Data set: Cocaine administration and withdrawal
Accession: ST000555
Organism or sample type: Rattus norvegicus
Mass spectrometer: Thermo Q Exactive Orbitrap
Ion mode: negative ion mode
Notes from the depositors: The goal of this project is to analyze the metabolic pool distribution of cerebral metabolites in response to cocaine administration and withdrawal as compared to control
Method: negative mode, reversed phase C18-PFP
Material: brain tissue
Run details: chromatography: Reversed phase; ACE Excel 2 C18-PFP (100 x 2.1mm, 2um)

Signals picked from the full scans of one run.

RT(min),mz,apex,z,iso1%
4.05,757.7,1.4e4,-,-
4.05,442.3,1.4e4,1,27
4.05,825.3,6.4e3,-,-
4.06,332.1,3.4e4,1,24
4.06,939.4,8.6e3,-,-
4.06,940.5,8.3e3,1,57
4.06,909.8,6.8e3,1,78
4.06,415.3,6.7e3,-,-
4.06,297.3,5.7e3,-,-
4.07,733.6,1.4e4,-,-
4.08,377.2,1.3e4,1,31
4.08,253.0,1.2e4,-,-
4.08,317.1,6.4e3,-,-
4.08,859.1,6.1e3,-,-
4.08,410.3,1.4e4,-,-
4.09,155.2,1.4e4,-,-
4.10,271.2,2.1e4,1,17
4.10,313.2,5.9e3,-,-
4.11,828.8,1.6e4,-,-
4.11,593.0,1.3e4,-,-
4.11,984.9,9.4e3,-,-
4.11,638.7,6.4e3,-,-
4.11,527.3,6.0e3,-,-
4.11,531.3,3.0e4,1,39
4.11,999.5,1.7e4,-,-
4.11,401.3,1.6e4,1,30
4.11,321.2,1.2e4,1,20
4.11,458.3,1.0e4,-,-
4.11,552.3,9.3e3,-,-
4.11,399.3,7.4e3,-,-
4.11,983.8,6.6e3,-,-
4.12,565.9,7.0e3,-,-
4.12,614.4,6.2e3,-,-
4.12,978.8,6.1e3,1,43
4.13,141.2,2.9e4,-,-
4.13,355.2,2.7e4,1,36
4.13,274.1,2.7e4,1,23
4.13,930.3,1.8e4,1,56
4.13,614.9,1.1e4,-,-
4.13,793.0,9.7e3,1,65
4.13,767.5,8.6e3,-,-
4.13,906.6,8.1e3,-,-
4.13,762.0,7.5e3,-,-
4.14,296.7,2.6e4,-,-
4.14,700.7,2.1e4,-,-
4.14,305.2,1.4e4,-,-
4.14,442.3,1.4e4,1,29
4.14,544.4,9.0e3,1,44
4.14,839.1,6.9e3,-,-
4.14,616.3,1.3e4,1,39
4.14,939.3,8.5e3,-,-
4.14,681.5,7.9e3,-,-
4.14,297.3,7.0e3,-,-
4.15,768.5,1.4e4,1,25
4.15,294.1,1.1e4,-,-
4.15,197.1,9.8e3,-,-
4.15,905.8,7.7e3,-,-
4.15,417.2,6.6e3,-,-
4.16,410.3,2.8e4,1,38
4.17,127.1,6.3e3,-,-
4.17,466.3,1.5e4,1,31
4.17,253.1,6.5e3,-,-
4.18,415.2,1.4e4,1,35
4.18,196.1,1.4e4,-,-
4.18,250.6,1.3e4,-,-
4.18,502.2,1.1e4,1,38
4.18,528.4,6.5e3,1,49
4.19,791.2,2.9e4,1,23
4.20,791.7,1.1e4,-,-
4.20,281.1,1.0e4,-,-
4.21,471.4,2.9e4,1,31
4.21,257.2,1.0e4,-,-
4.21,385.0,2.1e4,1,19
4.21,493.3,8.0e3,-,-
4.21,539.3,7.7e3,-,-
4.22,468.4,8.2e3,-,-
4.23,307.2,8.5e3,1,34
4.23,596.3,7.7e3,1,44
4.24,414.4,3.2e4,1,30
4.24,436.4,6.3e3,-,-
4.25,417.3,5.8e3,-,-
4.26,804.1,2.2e4,1,12
4.26,602.9,1.3e4,-,-
4.26,676.7,6.3e3,-,-
4.26,348.2,6.0e3,-,-
4.27,413.2,1.3e4,-,-
4.27,987.7,6.1e3,-,-
4.28,393.3,6.1e3,-,-
4.28,281.2,2.3e4,1,31
4.28,253.2,6.8e3,1,23
4.29,431.3,1.8e4,1,37
4.29,434.2,1.1e4,-,-
4.29,986.7,1.1e4,-,-
4.29,435.2,6.4e3,-,-
4.30,269.1,6.5e3,-,-
4.31,571.4,8.3e3,1,35
4.31,274.3,5.8e3,-,-
4.32,471.3,1.4e4,1,48
4.32,502.2,6.0e3,1,42
4.32,347.3,9.4e3,-,-
